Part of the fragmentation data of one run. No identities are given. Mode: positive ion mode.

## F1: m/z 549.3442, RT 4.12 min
199.133 49
225.143 16
226.144 10
276.160 11
299.176 20
300.183 61
301.187 19
424.262 15
425.267 25
536.604 12
547.275 17
547.311 13
547.354 13
549.349 100

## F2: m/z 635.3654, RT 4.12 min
89.063 6
129.053 6
214.053 7
238.980 9
243.167 6
276.080 6
300.140 8
418.192 6
463.215 8
497.180 6
529.288 7
546.967 8
614.025 6
635.357 100

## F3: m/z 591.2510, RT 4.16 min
276.109 10
278.134 12
299.145 12
306.134 15
308.143 11
438.196 10
443.175 8
466.234 9
485.225 9
555.236 13
573.240 100
574.241 39
589.238 10
591.252 91

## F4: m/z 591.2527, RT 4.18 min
285.163 13
294.132 21
306.127 19
309.142 14
333.191 13
438.213 15
464.194 20
466.236 19
478.521 12
482.197 30
573.237 100
574.248 36
589.311 16
591.251 79

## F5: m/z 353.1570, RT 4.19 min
109.102 12
127.106 8
151.111 16
152.111 8
188.151 8
217.985 8
233.119 13
264.971 8
267.041 10
293.146 15
335.266 8
347.208 8
351.218 10
353.161 100

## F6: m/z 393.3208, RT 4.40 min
121.103 14
133.104 16
135.119 14
161.136 13
193.122 17
221.157 22
237.192 13
247.174 18
339.269 16
357.281 68
358.287 15
374.305 100
375.306 37
393.319 27

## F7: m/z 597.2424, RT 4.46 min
133.084 11
183.045 8
193.121 12
221.142 16
231.119 8
290.691 9
309.195 9
385.222 9
444.259 8
476.984 8
506.281 8
518.977 10
595.208 12
597.239 100

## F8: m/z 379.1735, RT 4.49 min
85.065 12
121.098 15
141.099 9
153.012 12
155.070 9
203.147 10
212.977 9
232.136 10
241.179 14
320.193 12
331.219 11
361.286 13
362.280 10
379.176 100

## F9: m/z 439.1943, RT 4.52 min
109.102 8
155.072 7
177.131 22
196.197 7
201.167 19
211.144 9
319.146 9
337.858 11
398.850 10
403.471 11
407.798 9
409.662 13
425.216 9
439.199 100

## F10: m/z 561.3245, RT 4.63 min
117.093 12
169.120 12
175.150 9
199.084 9
220.046 8
322.005 8
336.762 7
381.176 10
386.173 8
484.752 8
541.398 8
558.389 9
558.427 9
561.326 100

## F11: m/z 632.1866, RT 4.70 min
278.067 18
279.083 13
292.089 100
293.091 17
294.089 19
408.155 18
426.149 14
452.146 25
453.150 21
454.150 29
470.152 32
472.157 24
616.200 20
632.190 18

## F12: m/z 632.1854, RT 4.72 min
89.063 18
142.939 22
279.070 23
292.088 81
382.132 20
408.149 26
409.150 21
424.147 33
452.148 31
454.149 45
455.150 37
470.151 100
471.165 31
632.193 72

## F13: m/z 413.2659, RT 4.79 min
84.082 11
159.074 10
174.135 8
181.052 12
258.148 8
295.207 9
305.211 9
321.269 10
331.231 8
356.254 7
380.127 8
391.217 8
392.132 13
413.267 100

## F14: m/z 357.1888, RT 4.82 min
122.040 5
177.121 6
193.118 6
229.163 6
231.215 5
281.181 5
312.098 8
313.174 10
315.913 6
329.232 6
332.308 5
355.127 7
355.260 7
357.190 100

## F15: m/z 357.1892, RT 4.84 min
98.981 4
99.046 4
118.061 4
148.083 6
167.120 4
177.128 4
187.054 18
205.054 4
287.116 4
293.249 7
310.129 4
317.110 4
355.246 13
357.188 100

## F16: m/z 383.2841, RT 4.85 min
171.138 100
172.141 16
365.255 16

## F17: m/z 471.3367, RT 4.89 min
171.139 100
172.142 13
453.305 16
454.311 4

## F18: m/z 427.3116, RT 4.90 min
171.138 100
172.142 5
409.277 11

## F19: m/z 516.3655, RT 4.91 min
89.060 6
133.087 4
171.138 100
172.142 10
497.331 20
498.335 5
514.359 26

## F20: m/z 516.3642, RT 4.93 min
89.059 5
133.086 4
171.138 100
172.142 12
497.333 19
498.336 5
514.358 26

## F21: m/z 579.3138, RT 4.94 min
143.041 3
170.917 3
182.076 3
251.090 4
270.919 3
276.143 3
305.159 4
339.956 3
380.235 3
411.099 3
522.323 3
576.325 8
577.320 29
579.314 100

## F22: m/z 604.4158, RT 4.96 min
89.060 5
133.086 6
171.138 100
172.142 11
585.386 17
586.388 5
602.412 61
604.418 5

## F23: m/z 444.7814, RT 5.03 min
109.102 6
133.086 7
157.026 6
171.137 100
172.143 7
177.095 5
178.123 6
204.104 5
205.160 5
207.054 5
229.131 5
262.122 5
273.182 5
429.118 8

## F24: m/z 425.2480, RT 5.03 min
89.059 6
95.017 2
102.069 3
127.113 7
133.087 12
149.023 2
171.137 51
172.142 10
177.115 7
184.132 3
260.161 2
333.189 3
423.205 5
425.245 100

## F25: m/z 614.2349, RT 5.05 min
163.077 16
278.073 16
438.168 19
462.138 68
463.136 17
477.189 16
478.193 37
479.205 23
492.247 17
570.173 70
571.176 30
611.263 53
612.348 20
614.240 100

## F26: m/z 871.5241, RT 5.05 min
107.084 5
167.151 5
171.141 15
172.142 9
177.111 6
223.144 5
414.273 5
485.308 6
689.756 5
727.416 5
867.575 17
868.580 8
869.378 5
871.521 100

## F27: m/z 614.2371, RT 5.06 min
424.111 11
435.142 18
456.103 8
456.172 9
462.138 22
463.131 12
478.200 21
570.180 87
571.178 28
572.186 8
611.260 9
612.023 8
612.286 11
614.237 100

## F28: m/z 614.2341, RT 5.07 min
292.095 13
423.115 10
424.116 18
435.150 9
462.131 37
477.187 10
478.198 17
492.228 10
570.180 44
571.180 27
611.266 14
611.327 8
612.266 9
614.240 100

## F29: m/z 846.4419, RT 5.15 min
119.085 69
120.089 11
133.064 4
135.080 19
136.084 7
281.139 19
415.212 100
416.213 26
417.218 7
432.238 36
433.246 9
434.241 4
437.196 54
438.196 7

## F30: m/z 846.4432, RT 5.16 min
119.086 38
120.089 5
135.082 27
136.082 4
147.066 5
281.141 14
415.213 100
416.214 29
432.235 25
433.239 6
437.193 47

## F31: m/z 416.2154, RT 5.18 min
119.085 100
120.089 15
129.054 7
135.082 24
147.064 6
281.133 5

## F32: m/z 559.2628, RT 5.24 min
237.095 5
250.102 35
251.103 12
276.119 16
292.151 17
294.167 6
344.147 5
380.161 5
406.193 5
440.224 69
441.226 22
466.197 20
557.247 8
559.265 100

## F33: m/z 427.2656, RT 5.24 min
254.247 10
285.242 100
286.244 14
307.152 4
365.213 10
366.216 4
408.254 19
409.254 9
425.245 7
427.270 18

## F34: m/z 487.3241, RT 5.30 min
83.084 10
128.986 11
164.024 11
236.993 10
293.208 15
295.014 12
353.238 11
419.186 16
421.135 26
437.174 10
444.133 10
462.867 10
485.273 10
487.322 100

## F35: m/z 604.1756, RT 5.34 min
278.078 16
394.134 20
396.132 8
410.135 25
412.141 9
438.128 11
439.132 8
456.135 43
457.141 16
458.134 13
601.370 9
601.415 8
602.172 100
604.176 51

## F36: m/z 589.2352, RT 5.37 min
165.071 6
185.076 11
186.091 4
213.070 4
214.084 6
278.135 4
323.141 3
324.139 4
389.173 3
459.168 6
460.183 3
480.186 3
498.205 3
589.236 100

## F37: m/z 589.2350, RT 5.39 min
165.071 4
171.138 3
185.077 6
212.129 3
213.073 6
282.126 3
323.140 6
424.198 3
443.185 3
459.173 4
460.173 4
465.201 4
480.186 3
589.235 100

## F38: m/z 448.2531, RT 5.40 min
120.042 12
123.023 18
132.012 33
165.073 11
180.995 10
360.111 14
401.177 13
403.130 10
408.127 10
419.174 12
426.144 13
444.152 26
445.115 10
448.251 100

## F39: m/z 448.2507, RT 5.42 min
110.059 25
120.044 13
123.024 19
132.010 15
214.066 11
241.066 13
311.255 13
360.103 33
361.109 15
405.177 9
419.181 20
437.188 12
444.148 15
448.249 100

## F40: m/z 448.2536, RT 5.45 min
110.060 10
117.071 8
131.015 9
132.011 21
269.057 8
311.258 7
360.101 8
383.098 9
383.161 9
402.245 8
419.136 11
421.138 9
426.151 8
448.253 100

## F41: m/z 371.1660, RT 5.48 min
82.101 6
116.987 7
118.093 8
125.021 7
155.040 6
185.026 7
199.047 5
253.221 7
259.177 5
287.275 5
307.198 7
333.009 5
352.268 5
371.165 100

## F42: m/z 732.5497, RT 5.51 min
117.092 53
175.132 37
218.074 25
233.168 28
235.139 39
251.174 24
259.000 25
465.348 27
710.168 24
715.529 33
729.432 22
729.503 29
730.386 28
732.541 100

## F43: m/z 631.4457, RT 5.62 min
89.059 8
133.086 6
199.170 100
200.175 17
613.416 17
614.425 5
631.446 17

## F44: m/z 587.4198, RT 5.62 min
199.170 100
200.173 14
569.390 24
570.393 5
587.419 15

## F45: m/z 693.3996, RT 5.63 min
199.168 5
200.171 3
349.181 7
354.370 2
363.221 2
367.190 2
371.162 4
455.247 2
617.395 2
635.394 5
636.406 5
690.448 4
691.459 2
693.403 100

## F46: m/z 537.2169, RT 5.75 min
119.848 8
402.112 17
407.122 7
417.181 7
417.229 9
418.167 7
477.237 9
478.249 11
494.161 71
495.166 39
496.190 8
534.376 8
535.271 12
537.211 100

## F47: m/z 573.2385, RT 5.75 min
165.070 10
180.140 10
185.076 12
201.162 13
255.102 13
293.128 9
353.201 10
437.273 10
443.173 10
480.182 15
549.234 10
552.310 9
571.327 10
573.244 100

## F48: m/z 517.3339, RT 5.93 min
105.071 11
258.243 13
372.794 11
441.282 17
443.272 11
449.167 17
454.171 13
472.183 30
478.165 12
496.849 12
514.313 24
514.356 15
515.335 23
517.336 100

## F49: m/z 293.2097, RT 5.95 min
95.086 7
151.090 6
157.101 10
165.101 6
175.095 8
203.174 6
245.096 6
269.050 6
273.177 8
275.203 12
276.281 7
277.152 11
277.213 6
293.209 100

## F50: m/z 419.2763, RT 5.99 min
107.084 9
109.100 5
125.019 6
173.031 9
217.159 7
222.131 9
227.201 6
365.677 5
397.176 7
399.324 8
401.307 5
415.178 5
417.242 10
419.274 100

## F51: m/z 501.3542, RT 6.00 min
203.177 10
207.236 7
217.119 5
247.209 7
321.239 6
415.188 5
433.198 5
443.266 7
456.207 7
459.243 9
485.313 9
498.281 7
499.280 6
501.351 100

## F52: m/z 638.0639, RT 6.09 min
89.061 84
133.088 97
144.079 36
155.100 55
177.114 78
188.105 64
210.115 46
291.234 33
333.718 34
626.401 34
635.368 39
636.073 31
636.420 55
638.059 100

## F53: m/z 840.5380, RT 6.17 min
227.201 5
228.204 2
229.206 2
639.355 3
836.583 3
837.500 4
838.004 3
838.499 2
840.537 100

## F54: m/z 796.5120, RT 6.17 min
133.085 1
227.202 2
228.204 2
595.331 2
792.559 3
793.478 7
793.561 1
793.978 5
794.479 3
794.979 1
796.512 100

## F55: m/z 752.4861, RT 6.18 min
89.060 2
227.201 2
228.207 2
551.304 3
749.451 5
749.535 2
749.953 6
750.453 2
752.486 100

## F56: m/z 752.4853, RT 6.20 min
227.201 2
228.205 2
551.308 3
749.453 2
749.949 2
752.485 100

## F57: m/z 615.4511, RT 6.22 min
89.059 4
133.086 5
227.201 100
228.205 14
597.422 14
598.425 5
615.452 15

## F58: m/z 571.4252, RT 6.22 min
133.086 4
227.201 100
228.205 15
553.396 23
554.399 8
571.426 14

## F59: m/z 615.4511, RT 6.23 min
89.059 4
133.086 4
227.201 100
228.205 14
597.422 13
598.427 5
615.451 15

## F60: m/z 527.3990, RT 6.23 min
133.086 4
227.201 100
228.205 15
509.369 17
510.372 5
527.398 5

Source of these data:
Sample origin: Homo sapiens
Mass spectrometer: maXis impact HD
Study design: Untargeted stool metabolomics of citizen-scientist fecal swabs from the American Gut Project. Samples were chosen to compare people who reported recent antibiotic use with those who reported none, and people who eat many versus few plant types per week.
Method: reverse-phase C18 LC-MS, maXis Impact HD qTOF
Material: stool (fecal swab)
Extract: 90% ethanol-water
Study: American Gut Phase 1 - Metabolomics
Tags: human, stool, fecal, metabolome
Accession: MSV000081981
